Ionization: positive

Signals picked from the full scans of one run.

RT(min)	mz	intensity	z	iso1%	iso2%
4.85	147.046	1.2e2	-	-	-
4.85	177.057	1.2e2	-	-	-
4.85	1601.463	1.2e2	-	-	-
4.86	741.213	4.0e3	1	37	10
4.87	493.140	1.1e3	1	27	7
4.87	1541.464	1.2e2	-	-	-
4.87	1571.453	1.1e2	1	79	-
4.88	771.196	1.1e4	-	-	-
4.88	772.226	5.9e3	1	22	5
4.88	1542.443	1.0e2	-	-	-
4.89	824.138	9.9e1	-	-	-
4.90	385.136	1.8e2	-	-	-
4.91	655.197	7.2e2	1	31	-
4.91	347.082	1.9e2	-	-	-
4.91	509.137	1.3e2	-	-	-
4.95	515.164	3.0e2	1	28	-
4.95	207.068	1.3e2	-	-	-
4.96	579.172	1.1e2	-	-	-
4.97	355.125	8.4e1	-	-	-
5.01	569.323	1.5e2	2	70	-
5.01	671.206	1.1e2	1	39	-
5.02	594.278	1.7e2	-	-	-
5.03	639.199	3.5e3	1	30	8
5.06	655.200	9.6e1	-	-	-
5.07	609.192	3.1e2	1	33	-
5.09	577.162	1.2e3	1	28	10
5.11	447.191	1.0e2	-	-	-
5.11	442.236	8.9e1	-	-	-
5.12	625.184	8.9e2	1	31	-
5.12	741.215	6.4e2	1	39	13
5.13	317.035	1.5e2	-	-	-
5.13	787.215	7.8e1	-	-	-
5.15	801.237	4.1e2	1	42	17
5.16	771.225	8.3e2	1	41	12
5.17	772.225	3.5e2	1	28	-
5.18	639.195	1.0e2	-	-	-
5.23	353.091	5.9e2	-	-	-
5.25	859.203	1.1e3	1	40	15
5.29	331.087	1.4e2	1	24	-
5.29	829.192	1.1e2	1	40	-
5.29	493.118	4.7e3	-	-	-
5.29	985.277	2.6e3	1	42	16
5.29	494.136	1.9e3	-	-	-
5.29	495.150	4.5e2	-	-	-
5.29	492.133	1.5e2	-	-	-
5.29	1038.184	1.1e2	-	-	-
5.30	522.258	1.1e2	1	33	16
5.33	463.130	5.9e2	1	23	-
5.34	191.145	8.6e1	-	-	-
5.35	195.141	1.0e2	-	-	-
5.38	520.238	9.7e1	-	-	-
5.40	520.241	8.4e1	-	-	-
5.46	659.205	1.1e2	1	36	-
5.49	744.228	1.9e2	-	-	-
5.50	831.243	6.4e2	1	41	-
5.51	493.139	8.9e2	1	26	8
5.51	331.087	1.1e2	-	-	-
5.51	746.210	1.0e2	-	-	-
5.53	689.216	1.0e3	1	36	10
5.53	719.227	7.6e2	1	38	12
5.53	515.164	2.4e2	1	33	-
5.53	754.267	1.1e2	-	-	-
5.56	801.241	1.3e2	-	-	-
5.57	595.300	8.5e1	-	-	-
5.63	659.208	1.8e2	-	-	-
5.63	468.247	8.3e1	-	-	-
5.64	719.229	1.9e2	1	37	-
5.64	599.315	1.0e2	-	-	-
5.67	801.236	7.1e2	1	39	14
5.69	567.181	1.7e2	-	-	-
5.71	689.217	1.2e3	1	34	10
5.72	158.965	1.1e2	-	-	-
5.78	411.043	7.8e2	1	22	-
5.78	412.054	1.7e2	-	-	-
5.78	331.089	1.4e2	-	-	-
5.81	579.144	2.8e2	-	-	-
5.83	557.173	3.5e2	1	25	-
5.94	1704.970	1.2e2	-	-	-
6.00	211.136	1.2e2	-	-	-
6.04	699.202	1.7e2	1	37	-
6.06	659.209	9.9e1	-	-	-
6.13	689.220	2.6e2	1	33	-
6.27	689.220	1.0e2	-	-	-
6.30	430.140	1.1e2	-	-	-
6.38	761.239	1.3e3	1	37	-
6.38	557.173	5.9e2	1	36	-
6.38	796.277	3.0e2	1	34	13
6.38	873.192	1.0e2	-	-	-
6.39	801.235	1.2e2	1	38	24
6.39	547.296	7.8e1	1	38	-
6.46	419.110	1.1e2	-	-	-
6.47	419.102	9.4e1	1	30	-
6.70	158.964	1.3e2	-	-	-
6.95	599.319	9.2e1	-	-	-
7.04	332.092	1.6e2	-	-	-
7.05	331.083	7.3e2	-	-	-
7.08	527.160	2.9e2	1	33	9
7.11	364.141	2.3e2	1	27	-
7.11	383.157	1.4e2	-	-	-
7.12	710.378	7.6e2	1	69	24
7.12	293.213	6.4e2	-	-	-
7.12	351.219	4.2e2	-	-	-
7.12	195.140	2.7e2	-	-	-
7.12	713.386	2.5e2	1	40	47
7.12	276.209	2.3e2	-	-	-
7.12	294.221	1.6e2	1	16	-
7.12	149.135	1.2e2	-	-	-
7.12	352.232	1.1e2	-	-	-
7.14	275.201	8.5e2	-	-	-
7.15	527.165	2.2e2	-	-	-
7.16	714.398	8.0e1	-	-	-
7.26	527.162	1.7e2	1	29	-
7.39	158.964	1.3e2	1	12	-
7.47	165.130	9.0e1	-	-	-
7.53	385.176	1.1e2	-	-	-
7.53	266.068	1.0e2	-	-	-
7.53	354.245	7.7e1	-	-	-
7.53	295.230	4.8e2	1	23	-
7.53	715.416	3.4e2	1	35	55
7.53	277.220	3.2e2	-	-	-
7.53	195.140	3.1e2	1	16	-
7.53	353.236	2.8e2	-	-	-
7.53	149.135	1.2e2	-	-	-
7.55	612.309	9.2e1	-	-	-
7.58	307.094	1.1e2	-	-	-
7.63	601.335	1.2e2	1	38	-
7.64	179.142	4.9e2	-	-	-
7.64	161.133	4.0e2	-	-	-
7.64	180.149	9.2e1	-	-	-
7.64	716.426	8.1e1	-	-	-
7.64	598.326	3.9e2	1	62	21
7.65	197.157	1.9e2	1	16	-
7.66	271.087	8.1e1	-	-	-
7.69	269.090	1.4e2	-	-	-
7.70	483.246	1.6e2	-	-	-
7.70	238.069	1.4e2	-	-	-
7.72	279.097	1.2e2	-	-	-
7.72	271.091	1.0e2	-	-	-
7.75	482.240	3.3e2	-	-	-
7.86	567.327	2.1e2	1	32	-
7.86	301.260	1.2e2	-	-	-
7.87	549.315	4.3e2	1	35	-
7.87	638.249	1.4e2	1	66	25
7.87	301.256	1.1e2	-	-	-
7.89	531.304	9.0e1	-	-	-
7.97	638.255	1.1e2	-	-	-
8.03	638.247	1.1e2	-	-	-
8.32	141.962	7.8e1	-	-	-
8.52	113.967	7.9e1	1	13	32
8.86	141.963	9.1e1	-	-	-
8.99	409.172	1.1e2	1	29	-
8.99	466.233	9.1e1	1	33	-
9.00	388.190	2.6e2	-	-	-
9.00	404.213	1.4e2	1	25	-
9.00	121.067	8.5e1	-	-	-
9.12	432.247	2.3e2	1	32	-
9.13	466.237	8.2e1	-	-	-
9.20	474.256	9.5e1	1	37	-
9.21	105.072	1.5e2	-	-	-
9.21	267.128	7.8e1	-	-	-
9.22	418.231	1.4e2	1	30	-
9.22	121.068	9.7e1	-	-	-
9.22	466.232	8.0e1	1	36	-
9.23	387.183	1.0e3	-	-	-
9.23	404.216	1.3e2	1	29	-
9.23	409.168	1.3e2	1	31	-
9.59	141.963	8.2e1	-	-	-
10.13	158.966	8.7e1	-	-	-
10.15	730.299	9.1e1	1	64	-
10.15	659.376	8.9e1	-	-	-
10.15	699.367	7.8e1	1	39	-
10.16	694.417	1.0e2	1	43	-
10.19	730.293	8.5e1	-	-	-
10.24	141.963	8.2e1	-	-	-
10.25	694.408	8.7e1	-	-	-
10.27	158.962	8.8e1	-	-	-
10.43	367.155	1.0e2	2	40	-
10.44	353.274	4.7e2	1	26	-
10.44	730.301	1.7e2	1	60	26
10.44	497.317	1.3e2	-	-	-
10.44	335.264	1.1e2	-	-	-
10.45	694.413	2.2e2	1	37	-
10.45	699.367	2.0e2	1	42	15
10.45	497.320	1.5e2	-	-	-
10.45	261.227	9.7e1	-	-	-
10.56	476.286	2.1e2	1	32	-
10.56	520.290	1.0e2	-	-	-
10.61	694.406	7.8e1	-	-	-
10.62	518.331	8.3e2	1	28	-
10.71	730.296	1.1e2	1	45	-
10.72	699.370	9.9e1	-	-	-
10.77	158.964	7.7e1	-	-	-
10.85	519.341	9.1e1	-	-	-
10.91	141.965	7.7e1	-	-	-
11.05	479.302	8.4e1	-	-	-
11.08	141.963	7.9e1	-	-	-
11.09	277.220	4.3e2	-	-	-
11.09	278.228	1.0e2	-	-	-
11.20	353.275	9.3e1	-	-	-
11.21	522.294	1.7e2	-	-	-
